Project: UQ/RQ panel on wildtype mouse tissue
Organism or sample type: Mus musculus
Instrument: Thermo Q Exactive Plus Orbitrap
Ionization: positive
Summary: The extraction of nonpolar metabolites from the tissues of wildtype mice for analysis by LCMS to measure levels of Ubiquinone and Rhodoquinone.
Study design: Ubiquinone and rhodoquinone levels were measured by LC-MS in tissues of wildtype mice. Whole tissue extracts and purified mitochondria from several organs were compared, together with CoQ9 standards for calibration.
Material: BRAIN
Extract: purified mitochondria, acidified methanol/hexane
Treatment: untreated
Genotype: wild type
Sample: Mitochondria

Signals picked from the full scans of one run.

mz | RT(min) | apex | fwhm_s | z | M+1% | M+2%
782.271 | 3.93 | 2.7e5 | 11 | 1 | 47 | -
760.295 | 3.93 | 2.2e5 | 14 | 1 | 65 | -
858.585 | 3.93 | 2.2e5 | 8 | - | - | -
782.330 | 3.93 | 2.1e5 | 10 | 1 | 42 | -
760.585 | 3.94 | 4.2e7 | 13 | 1 | 48 | 15
782.569 | 3.94 | 3.7e7 | 12 | 1 | 49 | 15
734.569 | 3.94 | 2.7e7 | 13 | 1 | 45 | 11
810.598 | 3.94 | 1.2e7 | 13 | 1 | 48 | -
808.582 | 3.94 | 1.1e7 | 14 | 1 | 46 | -
796.584 | 3.94 | 7.1e6 | 33 | 1 | 52 | 15
732.551 | 3.94 | 5.1e6 | 13 | 1 | 47 | -
786.599 | 3.94 | 2.9e6 | 13 | 1 | 47 | -
812.617 | 3.94 | 1.7e6 | 9 | - | - | -
900.740 | 3.94 | 1.7e6 | 15 | 1 | 56 | 18
758.573 | 3.94 | 9.3e5 | 15 | - | - | -
755.574 | 3.94 | 5.4e5 | 181 | - | - | -
874.726 | 3.94 | 3.7e5 | 16 | 1 | 63 | 19
720.561 | 3.94 | 3.6e5 | 17 | 1 | 45 | -
813.676 | 3.94 | 2.8e5 | 13 | 1 | 82 | -
782.868 | 3.94 | 2.5e5 | 12 | 1 | 45 | -
820.601 | 3.94 | 2.0e5 | 17 | - | - | -
860.628 | 3.94 | 2.0e5 | 9 | - | - | -
774.607 | 3.95 | 2.9e5 | 15 | 1 | 52 | -
790.569 | 3.98 | 3.4e5 | 10 | - | - | -
839.528 | 3.98 | 3.3e5 | 6 | - | - | -
759.622 | 3.98 | 3.2e5 | 12 | - | - | -
716.558 | 3.99 | 3.3e5 | 23 | - | - | -
799.591 | 3.99 | 2.1e5 | 32 | - | - | -
814.672 | 3.99 | 2.1e5 | 7 | - | - | -
756.574 | 4.01 | 3.9e5 | 7 | - | - | -
812.517 | 4.03 | 1.4e6 | 5 | 1 | 71 | -
738.502 | 4.05 | 6.0e5 | 6 | 1 | 46 | 18
605.547 | 4.05 | 2.5e5 | 14 | 1 | 40 | -
746.570 | 4.07 | 3.3e6 | 12 | 1 | 44 | 14
744.598 | 4.07 | 2.3e6 | 3 | 1 | 47 | -
726.589 | 4.07 | 1.3e6 | 3 | 1 | 46 | -
772.591 | 4.07 | 2.2e5 | 9 | 1 | 40 | -
628.195 | 4.09 | 8.7e5 | 2 | 1 | 62 | 45
788.512 | 4.10 | 4.2e5 | 5 | - | - | -
648.388 | 4.13 | 5.3e5 | 2 | - | - | -
620.437 | 4.13 | 2.0e5 | 31 | 1 | 39 | -
664.458 | 4.14 | 2.7e5 | 28 | - | - | -
628.500 | 4.14 | 2.0e5 | 12 | - | - | -
728.605 | 4.16 | 2.9e6 | 2 | 1 | 48 | -
710.596 | 4.16 | 9.5e5 | 2 | 1 | 49 | 15
750.588 | 4.16 | 6.7e5 | 6 | 1 | 49 | -
632.485 | 4.21 | 2.1e5 | 13 | 2 | 69 | -
702.215 | 4.24 | 1.1e6 | 2 | 1 | 68 | 54
632.395 | 4.24 | 4.6e5 | 2 | 1 | 47 | -
615.369 | 4.24 | 3.3e5 | 2 | - | - | -
607.392 | 4.25 | 8.8e5 | 2 | - | - | -
794.611 | 4.25 | 6.2e5 | 6 | 1 | 50 | -
934.565 | 4.25 | 2.3e5 | 7 | 1 | 63 | -
754.624 | 4.27 | 4.2e5 | 5 | 1 | 50 | -
720.554 | 4.27 | 3.0e5 | 7 | - | - | -
725.514 | 4.27 | 2.3e5 | 2 | - | - | -
772.630 | 4.28 | 6.7e5 | 5 | 1 | 52 | -
824.662 | 4.29 | 7.3e5 | 4 | 1 | 52 | -
661.507 | 4.29 | 2.6e5 | 11 | 2 | 74 | -
827.687 | 4.29 | 2.5e5 | 4 | - | - | -
798.648 | 4.30 | 1.3e6 | 4 | 1 | 49 | -
780.637 | 4.30 | 8.6e5 | 4 | 1 | 50 | -
846.641 | 4.30 | 3.9e5 | 5 | 1 | 57 | -
690.527 | 4.30 | 3.0e5 | 10 | - | - | -
820.627 | 4.31 | 8.4e5 | 6 | 1 | 51 | -
962.632 | 4.31 | 4.2e5 | 2 | 1 | 65 | -
808.587 | 4.32 | 7.9e5 | 2 | 1 | 50 | -
811.593 | 4.32 | 3.8e5 | 4 | - | - | -
804.637 | 4.33 | 9.4e5 | 3 | 1 | 50 | -
682.454 | 4.33 | 7.5e5 | 2 | - | - | -
756.643 | 4.33 | 4.3e5 | 2 | - | - | -
738.638 | 4.33 | 2.0e5 | 4 | 1 | 40 | -
647.421 | 4.34 | 5.0e5 | 2 | 1 | 48 | 12
619.412 | 4.34 | 4.6e5 | 2 | - | - | -
719.547 | 4.34 | 3.1e5 | 9 | 2 | 76 | -
691.029 | 4.34 | 2.1e5 | 10 | 2 | 63 | -
695.444 | 4.35 | 7.5e5 | 3 | - | - | -
749.070 | 4.35 | 2.1e5 | 9 | 1 | 26 | -
830.649 | 4.36 | 9.1e5 | 4 | 1 | 52 | -
712.468 | 4.36 | 5.7e5 | 5 | - | - | -
790.664 | 4.36 | 3.5e5 | 4 | 1 | 48 | -
777.588 | 4.36 | 2.9e5 | 6 | 2 | 66 | -
679.450 | 4.37 | 5.7e6 | 2 | 1 | 48 | 12
696.473 | 4.37 | 2.5e6 | 3 | 1 | 45 | -
776.234 | 4.37 | 8.3e5 | 2 | 1 | 77 | 65
725.509 | 4.37 | 5.6e5 | 3 | - | - | -
832.671 | 4.37 | 4.1e5 | 2 | 1 | 46 | -
701.429 | 4.37 | 4.1e5 | 2 | - | - | -
812.669 | 4.37 | 3.3e5 | 5 | 1 | 52 | -
794.651 | 4.37 | 2.6e5 | 3 | - | - | -
834.644 | 4.38 | 3.0e5 | 2 | - | - | -
835.634 | 4.38 | 2.6e5 | 7 | - | - | -
774.610 | 4.39 | 1.3e6 | 3 | 1 | 47 | -
779.563 | 4.39 | 1.1e6 | 3 | 1 | 46 | -
748.588 | 4.39 | 8.0e5 | 2 | 1 | 33 | -
753.547 | 4.39 | 6.8e5 | 2 | 1 | 43 | -
808.675 | 4.41 | 1.8e6 | 7 | - | - | -
865.638 | 4.41 | 3.6e5 | 5 | - | - | -
838.617 | 4.43 | 5.2e5 | 4 | 1 | 55 | 26
848.657 | 4.44 | 2.1e6 | 5 | 1 | 53 | 22
602.492 | 4.44 | 2.2e5 | 3 | - | - | -
726.484 | 4.45 | 4.1e5 | 2 | - | - | -
703.410 | 4.45 | 2.0e5 | 2 | - | - | -
647.423 | 4.46 | 2.1e6 | 2 | 1 | 46 | -
694.458 | 4.46 | 4.2e5 | 4 | 1 | 47 | -
649.403 | 4.47 | 1.5e6 | 3 | 1 | 44 | 10
663.451 | 4.48 | 3.3e5 | 23 | - | - | -
666.427 | 4.48 | 3.3e5 | 2 | - | - | -
765.587 | 4.49 | 2.4e6 | 4 | 1 | 24 | -
855.740 | 4.49 | 2.0e6 | 3 | 1 | 59 | -
918.700 | 4.49 | 6.4e5 | 2 | - | - | -
810.998 | 4.49 | 5.5e5 | 5 | 1 | 47 | -
883.776 | 4.49 | 4.9e5 | 3 | 1 | 70 | 23
810.934 | 4.49 | 4.0e5 | 3 | - | - | -
791.591 | 4.49 | 2.4e5 | 6 | - | - | -
672.537 | 4.49 | 2.3e5 | 3 | 1 | 38 | -
686.553 | 4.49 | 2.3e5 | 2 | - | - | -
871.742 | 4.49 | 2.3e5 | 3 | - | - | -
897.734 | 4.49 | 2.2e5 | 5 | - | - | -
811.089 | 4.49 | 1.9e5 | 4 | - | - | -
810.684 | 4.50 | 7.5e7 | 5 | 1 | 55 | -
792.672 | 4.50 | 2.7e7 | 5 | 1 | 55 | 16
630.618 | 4.50 | 8.4e6 | 5 | 1 | 47 | 13
612.608 | 4.50 | 1.0e6 | 6 | 1 | 44 | -
788.626 | 4.50 | 8.7e5 | 6 | - | - | -
739.573 | 4.50 | 7.0e5 | 4 | 1 | 50 | -
818.651 | 4.50 | 4.7e5 | 6 | - | - | -
810.362 | 4.50 | 4.0e5 | 5 | - | - | -
784.673 | 4.51 | 1.1e7 | 5 | 1 | 49 | -
766.663 | 4.51 | 4.1e6 | 4 | 1 | 54 | 13
809.673 | 4.51 | 1.8e6 | 5 | - | - | -
604.603 | 4.51 | 1.4e6 | 5 | - | - | -
622.611 | 4.51 | 7.9e5 | 4 | 1 | 25 | -
832.993 | 4.51 | 3.6e5 | 5 | - | - | -
602.589 | 4.51 | 2.4e5 | 5 | - | - | -
826.676 | 4.52 | 5.4e6 | 5 | 1 | 51 | -
648.629 | 4.52 | 3.8e6 | 5 | 1 | 48 | -
634.615 | 4.52 | 1.6e6 | 3 | 1 | 46 | -
620.598 | 4.52 | 1.4e6 | 5 | 1 | 48 | -
783.676 | 4.52 | 1.1e6 | 3 | - | - | -
646.614 | 4.52 | 1.1e6 | 5 | 1 | 50 | -
640.624 | 4.52 | 6.1e5 | 5 | 1 | 45 | -
652.624 | 4.52 | 5.0e5 | 4 | 1 | 37 | 15
664.622 | 4.52 | 4.3e5 | 5 | 1 | 50 | -
616.600 | 4.52 | 3.8e5 | 4 | 1 | 41 | -
738.504 | 4.52 | 3.1e5 | 5 | - | - | -
636.630 | 4.52 | 2.5e5 | 4 | - | - | -
720.562 | 4.52 | 2.2e5 | 3 | - | - | -
832.664 | 4.53 | 5.6e7 | 5 | 1 | 53 | 19
848.649 | 4.53 | 1.4e7 | 5 | 1 | 53 | -
812.691 | 4.53 | 1.2e7 | 6 | 1 | 28 | -
836.659 | 4.53 | 1.1e7 | 4 | 1 | 51 | 19
781.580 | 4.53 | 8.6e6 | 3 | - | - | -
807.584 | 4.53 | 7.7e6 | 3 | 1 | 66 | -
814.678 | 4.53 | 7.5e6 | 5 | 1 | 55 | 18
800.662 | 4.53 | 6.3e6 | 5 | 1 | 51 | 65
806.650 | 4.53 | 5.9e6 | 5 | - | - | -
796.669 | 4.53 | 5.1e6 | 5 | 1 | 54 | -
746.570 | 4.53 | 4.5e6 | 5 | 1 | 47 | 13
828.688 | 4.53 | 3.4e6 | 5 | 1 | 43 | -
900.742 | 4.53 | 1.8e6 | 6 | 1 | 62 | 19
797.565 | 4.53 | 1.6e6 | 3 | - | - | -
752.559 | 4.53 | 1.6e6 | 5 | 1 | 59 | -
754.572 | 4.53 | 1.5e6 | 5 | 1 | 45 | 23
780.580 | 4.53 | 1.4e6 | 5 | - | - | -
650.642 | 4.53 | 1.2e6 | 4 | 1 | 46 | -
768.546 | 4.53 | 8.2e5 | 5 | 1 | 50 | -
839.639 | 4.53 | 7.6e5 | 5 | - | - | -
853.642 | 4.53 | 7.3e5 | 3 | - | - | -
926.762 | 4.53 | 5.9e5 | 6 | 1 | 67 | 19
758.580 | 4.53 | 5.5e5 | 6 | - | - | -
764.511 | 4.53 | 4.7e5 | 2 | - | - | -
638.607 | 4.53 | 4.5e5 | 5 | 1 | 35 | -
832.334 | 4.53 | 4.0e5 | 5 | - | - | -
666.636 | 4.53 | 3.6e5 | 4 | 1 | 43 | -
817.698 | 4.53 | 3.4e5 | 3 | - | - | -
614.622 | 4.53 | 3.3e5 | 18 | - | - | -
716.555 | 4.53 | 3.3e5 | 5 | 1 | 52 | -
744.565 | 4.53 | 3.3e5 | 6 | 1 | 43 | -
655.568 | 4.53 | 3.3e5 | 5 | - | - | -
603.521 | 4.53 | 3.2e5 | 3 | - | - | -
759.593 | 4.53 | 3.1e5 | 4 | - | - | -
774.607 | 4.53 | 2.9e5 | 6 | - | - | -
633.641 | 4.53 | 2.6e5 | 3 | - | - | -
628.605 | 4.53 | 2.4e5 | 5 | - | - | -
679.467 | 4.53 | 2.3e5 | 2 | - | - | -
742.577 | 4.53 | 1.9e5 | 6 | 1 | 53 | -
760.585 | 4.54 | 1.5e7 | 5 | 1 | 46 | 14
782.555 | 4.54 | 1.1e7 | 5 | - | - | -
822.641 | 4.54 | 1.0e7 | 5 | 1 | 49 | -
734.569 | 4.54 | 8.0e6 | 6 | 1 | 46 | 12
850.668 | 4.54 | 5.7e6 | 9 | 1 | 44 | -
776.638 | 4.54 | 2.8e6 | 3 | 1 | 49 | -
732.553 | 4.54 | 1.9e6 | 6 | 1 | 44 | -
728.560 | 4.54 | 1.8e6 | 5 | 1 | 49 | -
796.567 | 4.54 | 1.7e6 | 5 | - | - | -
605.538 | 4.54 | 1.1e6 | 3 | 1 | 46 | -
864.637 | 4.54 | 8.9e5 | 5 | 1 | 60 | 71
702.544 | 4.54 | 7.6e5 | 5 | 1 | 46 | -
658.538 | 4.54 | 6.9e5 | 3 | 1 | 56 | -
685.392 | 4.54 | 6.0e5 | 3 | 1 | 43 | 19
641.365 | 4.54 | 5.7e5 | 5 | 1 | 43 | -
779.582 | 4.54 | 5.6e5 | 4 | - | - | -
804.648 | 4.54 | 5.4e5 | 5 | - | - | -
840.690 | 4.54 | 5.3e5 | 5 | 1 | 49 | -
729.420 | 4.54 | 5.0e5 | 2 | 1 | 31 | 21
874.732 | 4.54 | 4.9e5 | 6 | - | - | -
789.631 | 4.54 | 4.2e5 | 5 | 1 | 40 | -
770.556 | 4.54 | 3.7e5 | 3 | - | - | -
773.447 | 4.54 | 3.0e5 | 3 | - | - | -
819.668 | 4.54 | 2.4e5 | 5 | - | - | -
805.608 | 4.54 | 2.4e5 | 3 | - | - | -
684.554 | 4.54 | 2.3e5 | 3 | 1 | 62 | -
875.746 | 4.54 | 2.2e5 | 6 | - | - | -
771.576 | 4.54 | 2.0e5 | 3 | - | - | -
862.669 | 4.55 | 8.4e5 | 5 | 1 | 58 | -
706.537 | 4.55 | 4.7e5 | 5 | 1 | 37 | -
787.597 | 4.55 | 3.2e5 | 4 | - | - | -
831.668 | 4.55 | 2.9e5 | 5 | - | - | -
691.515 | 4.55 | 2.4e5 | 4 | - | - | -
846.679 | 4.56 | 3.1e6 | 2 | 1 | 59 | -
825.695 | 4.56 | 1.5e6 | 2 | - | - | -
607.391 | 4.56 | 1.5e6 | 2 | 1 | 44 | -
876.689 | 4.56 | 6.9e5 | 2 | 1 | 48 | -
652.450 | 4.56 | 6.1e5 | 2 | 1 | 37 | -
787.686 | 4.56 | 5.3e5 | 2 | - | - | -
854.715 | 4.56 | 4.0e5 | 3 | - | - | -
680.475 | 4.56 | 3.9e5 | 3 | 1 | 49 | -
624.634 | 4.56 | 3.1e5 | 2 | - | - | -
705.532 | 4.56 | 2.4e5 | 2 | - | - | -
618.620 | 4.56 | 2.1e5 | 7 | 1 | 31 | -
820.665 | 4.56 | 1.5e6 | 5 | 1 | 49 | -
798.693 | 4.56 | 1.5e6 | 5 | 1 | 50 | -
624.418 | 4.56 | 5.7e5 | 2 | - | - | -
700.575 | 4.56 | 3.4e5 | 3 | 1 | 63 | -
660.534 | 4.56 | 2.8e5 | 2 | 1 | 46 | -
708.507 | 4.56 | 2.4e5 | 3 | - | - | -
687.552 | 4.56 | 2.2e5 | 3 | - | - | -
714.590 | 4.56 | 1.9e5 | 3 | - | - | -
641.471 | 4.57 | 2.4e5 | 2 | - | - | -
937.894 | 4.58 | 1.3e6 | 4 | 1 | 64 | -
611.612 | 4.58 | 4.7e5 | 4 | - | - | -
679.450 | 4.58 | 2.0e5 | 3 | - | - | -
604.508 | 4.59 | 4.7e5 | 5 | - | - | -
852.680 | 4.61 | 7.8e5 | 6 | 1 | 25 | -
867.649 | 4.61 | 3.3e5 | 12 | 1 | 40 | -
767.601 | 4.62 | 5.4e5 | 4 | - | - | -
939.822 | 4.62 | 4.1e5 | 3 | 1 | 61 | -
614.546 | 4.62 | 2.1e5 | 5 | - | - | -
647.460 | 4.63 | 1.6e6 | 3 | 1 | 45 | 11
647.422 | 4.67 | 2.8e5 | 2 | - | - | -
860.696 | 4.67 | 2.0e5 | 4 | - | - | -
809.589 | 4.68 | 2.7e5 | 4 | - | - | -
924.270 | 4.69 | 2.2e5 | 3 | - | - | -
925.268 | 4.69 | 2.2e5 | 3 | 1 | 75 | 56
623.386 | 4.70 | 8.6e5 | 3 | 1 | 39 | 14
625.475 | 4.70 | 2.7e5 | 4 | 1 | 42 | -
701.408 | 4.72 | 3.3e6 | 3 | 1 | 44 | 18
762.561 | 4.72 | 6.5e5 | 6 | 1 | 56 | 37
836.549 | 4.72 | 4.3e5 | 3 | 1 | 67 | 26
632.639 | 4.72 | 3.2e5 | 6 | 1 | 45 | -
663.454 | 4.73 | 1.3e8 | 3 | 1 | 46 | 11
680.479 | 4.73 | 3.9e7 | 5 | 1 | 47 | 12
736.542 | 4.73 | 5.8e6 | 5 | 1 | 52 | 14
607.391 | 4.73 | 4.6e6 | 3 | 1 | 44 | 8
685.435 | 4.73 | 3.1e6 | 5 | 1 | 47 | 11
812.697 | 4.73 | 2.7e6 | 6 | 1 | 49 | 18
794.692 | 4.73 | 9.8e5 | 6 | 1 | 55 | 14
663.220 | 4.73 | 9.2e5 | 3 | 1 | 50 | -
663.688 | 4.73 | 8.1e5 | 3 | 1 | 47 | -
792.596 | 4.73 | 6.3e5 | 3 | 1 | 56 | -
808.586 | 4.73 | 3.6e5 | 3 | - | - | -
722.514 | 4.73 | 3.4e5 | 6 | 1 | 50 | -
663.757 | 4.73 | 3.0e5 | 3 | 1 | 48 | -
975.769 | 4.73 | 2.7e5 | 5 | 1 | 66 | -
663.153 | 4.73 | 2.5e5 | 4 | 1 | 56 | -
680.235 | 4.73 | 2.2e5 | 5 | 1 | 58 | -
807.405 | 4.73 | 1.9e5 | 3 | 1 | 67 | -
708.510 | 4.74 | 1.2e7 | 6 | 1 | 49 | 13
726.460 | 4.74 | 7.1e5 | 4 | 1 | 50 | 9
809.577 | 4.74 | 2.0e5 | 12 | - | - | -
750.522 | 4.74 | 1.2e6 | 6 | 1 | 51 | -
731.491 | 4.75 | 6.4e5 | 6 | - | - | -
834.683 | 4.77 | 2.4e6 | 11 | 1 | 53 | -
832.681 | 4.77 | 3.1e5 | 8 | - | - | -
833.596 | 4.77 | 2.0e5 | 4 | - | - | -
822.643 | 4.78 | 2.8e5 | 8 | - | - | -
679.449 | 4.79 | 7.6e5 | 3 | - | - | -
821.650 | 4.80 | 2.4e5 | 5 | - | - | -
646.613 | 4.81 | 1.1e6 | 4 | 1 | 47 | -
628.603 | 4.81 | 7.6e5 | 4 | 1 | 45 | -
836.689 | 4.81 | 5.9e5 | 7 | 1 | 35 | -
602.588 | 4.81 | 4.5e5 | 5 | - | - | -
668.596 | 4.81 | 3.7e5 | 3 | 1 | 44 | -
808.580 | 4.81 | 3.4e5 | 84 | - | - | -
795.628 | 4.81 | 3.4e5 | 3 | - | - | -
806.565 | 4.81 | 2.9e5 | 50 | 1 | 49 | -
616.564 | 4.82 | 1.2e6 | 3 | 1 | 41 | 9
848.685 | 4.82 | 2.7e5 | 5 | - | - | -
620.599 | 4.83 | 6.0e5 | 6 | 1 | 45 | -
816.654 | 4.86 | 2.5e5 | 3 | 1 | 60 | -
799.624 | 4.86 | 2.2e5 | 3 | - | - | -
685.416 | 4.88 | 2.6e5 | 5 | - | - | -
796.581 | 4.89 | 3.6e5 | 47 | - | - | -
752.569 | 4.90 | 2.3e5 | 4 | 1 | 46 | -
616.598 | 4.94 | 2.0e5 | 8 | 1 | 44 | -
602.575 | 4.94 | 2.0e5 | 6 | - | - | -
634.615 | 4.95 | 3.1e5 | 7 | 1 | 46 | -
608.600 | 4.97 | 3.9e5 | 6 | 1 | 52 | -
610.627 | 4.98 | 8.4e5 | 15 | 1 | 42 | -
917.659 | 4.98 | 2.8e5 | 3 | 1 | 63 | 29
912.708 | 4.98 | 2.5e5 | 3 | 1 | 67 | 29
603.522 | 5.02 | 2.8e5 | 16 | 1 | 40 | -
610.186 | 5.03 | 1.2e6 | 4 | 1 | 57 | 43
670.612 | 5.03 | 1.0e6 | 4 | 1 | 47 | 12
613.184 | 5.03 | 2.0e5 | 4 | 1 | 48 | 14
648.630 | 5.04 | 5.8e6 | 5 | 1 | 47 | 12
630.619 | 5.04 | 3.8e6 | 5 | 1 | 47 | 13
616.587 | 5.05 | 2.2e5 | 3 | 1 | 43 | -
766.656 | 5.06 | 3.6e5 | 5 | 1 | 51 | 19
771.610 | 5.06 | 2.4e5 | 5 | - | - | -
792.673 | 5.07 | 3.0e5 | 4 | 1 | 57 | -
614.626 | 5.07 | 2.2e5 | 116 | 1 | 34 | -
740.643 | 5.07 | 2.1e5 | 5 | 1 | 51 | -
828.676 | 5.08 | 2.1e5 | 3 | - | - | -
622.615 | 5.09 | 8.0e5 | 6 | 1 | 46 | 13
604.606 | 5.09 | 5.9e5 | 6 | 1 | 43 | -
685.392 | 5.18 | 2.1e5 | 28 | - | - | -
824.658 | 5.24 | 3.6e5 | 4 | 1 | 64 | -
636.631 | 5.25 | 5.4e5 | 7 | 1 | 46 | -
618.620 | 5.26 | 3.4e5 | 7 | 1 | 51 | -
615.579 | 5.29 | 1.0e6 | 13 | - | - | -
911.733 | 5.29 | 2.3e5 | 10 | 1 | 67 | -
812.703 | 5.31 | 4.4e5 | 6 | 1 | 56 | 27
638.658 | 5.31 | 3.6e5 | 13 | - | - | -
906.779 | 5.31 | 2.8e5 | 8 | 1 | 61 | -
838.718 | 5.31 | 2.6e5 | 4 | 1 | 55 | 35
616.582 | 5.32 | 4.4e5 | 13 | - | - | -
786.697 | 5.32 | 2.1e5 | 2 | 1 | 46 | -
684.204 | 5.40 | 7.0e5 | 4 | 1 | 67 | 52
634.648 | 5.41 | 2.0e5 | 7 | 1 | 39 | -
650.646 | 5.43 | 6.3e5 | 7 | 1 | 47 | 13
632.636 | 5.43 | 5.1e5 | 8 | 1 | 46 | -
628.375 | 5.45 | 2.4e5 | 5 | 1 | 44 | 11
699.597 | 5.49 | 7.2e5 | 5 | 1 | 51 | 16
721.580 | 5.49 | 2.2e5 | 4 | - | - | -
968.772 | 5.52 | 8.1e5 | 5 | 1 | 71 | 25
973.734 | 5.52 | 1.9e5 | 6 | 1 | 63 | 29
812.658 | 5.65 | 6.9e5 | 8 | 1 | 63 | 21
817.611 | 5.65 | 5.1e5 | 4 | 1 | 62 | 22
795.630 | 5.65 | 4.0e5 | 7 | - | - | -
833.580 | 5.65 | 2.8e5 | 6 | - | - | -
944.772 | 5.75 | 3.8e5 | 5 | 1 | 71 | 31
897.754 | 5.75 | 2.0e5 | 7 | 1 | 63 | 29
893.715 | 5.76 | 3.4e5 | 7 | 1 | 66 | -
871.740 | 5.76 | 2.8e5 | 7 | 1 | 62 | 20
888.769 | 5.76 | 2.3e5 | 7 | 1 | 65 | -
796.584 | 5.88 | 3.4e5 | 49 | - | - | -
810.583 | 5.88 | 2.2e5 | 74 | - | - | -
685.391 | 5.89 | 2.0e5 | 138 | 1 | 36 | 13
840.554 | 5.92 | 4.3e5 | 56 | 1 | 56 | -
920.772 | 5.95 | 2.4e5 | 7 | 1 | 89 | -
896.761 | 6.05 | 2.4e5 | 10 | 1 | 58 | -
758.224 | 6.11 | 4.0e5 | 7 | 1 | 73 | 62
972.803 | 6.18 | 2.3e5 | 6 | 1 | 68 | 27
880.722 | 6.31 | 3.6e5 | 9 | 1 | 68 | 21
885.673 | 6.31 | 1.9e5 | 6 | 1 | 68 | 24
922.788 | 6.42 | 4.6e5 | 6 | 1 | 69 | 31
896.772 | 6.47 | 2.9e5 | 7 | 1 | 75 | 63
640.589 | 6.84 | 4.3e5 | 34 | 1 | 45 | -
832.242 | 7.08 | 2.5e5 | 9 | 1 | 80 | 71
638.607 | 7.32 | 3.5e5 | 36 | - | - | -
668.620 | 7.36 | 6.0e5 | 41 | 1 | 47 | -
696.651 | 7.41 | 5.9e5 | 30 | 1 | 50 | -
666.640 | 7.58 | 3.1e5 | 22 | 1 | 46 | -
808.485 | 8.28 | 2.0e5 | 23 | - | - | -
808.485 | 8.35 | 2.0e5 | 2 | - | - | -
808.465 | 8.40 | 2.0e5 | 2 | - | - | -
808.466 | 8.43 | 2.1e5 | 1 | - | - | -
808.485 | 8.43 | 2.0e5 | 3 | - | - | -
808.465 | 8.47 | 1.9e5 | 2 | - | - | -
808.485 | 8.49 | 2.2e5 | 5 | - | - | -
808.465 | 8.58 | 2.0e5 | 5 | - | - | -
808.466 | 8.69 | 2.1e5 | 1 | - | - | -
808.485 | 8.70 | 2.1e5 | 9 | - | - | -
808.465 | 8.77 | 2.0e5 | 4 | - | - | -
808.484 | 8.79 | 2.1e5 | 2 | - | - | -
808.465 | 8.83 | 2.0e5 | 2 | - | - | -
808.486 | 8.84 | 2.2e5 | 1 | - | - | -
808.465 | 8.86 | 2.0e5 | 2 | - | - | -
808.484 | 8.89 | 2.2e5 | 3 | - | - | -
808.484 | 8.99 | 2.1e5 | 3 | - | - | -
808.466 | 9.05 | 2.2e5 | 4 | 1 | 48 | -
808.465 | 9.13 | 2.0e5 | 3 | - | - | -
808.484 | 9.15 | 2.2e5 | 17 | - | - | -
808.464 | 9.27 | 1.9e5 | 1 | - | - | -
808.483 | 9.68 | 2.0e5 | 16 | 1 | 50 | -
786.499 | 9.69 | 1.8e6 | 2 | 1 | 47 | 15
812.510 | 9.69 | 8.3e5 | 2 | 1 | 50 | -
770.503 | 9.69 | 2.7e5 | 1 | 1 | 54 | -
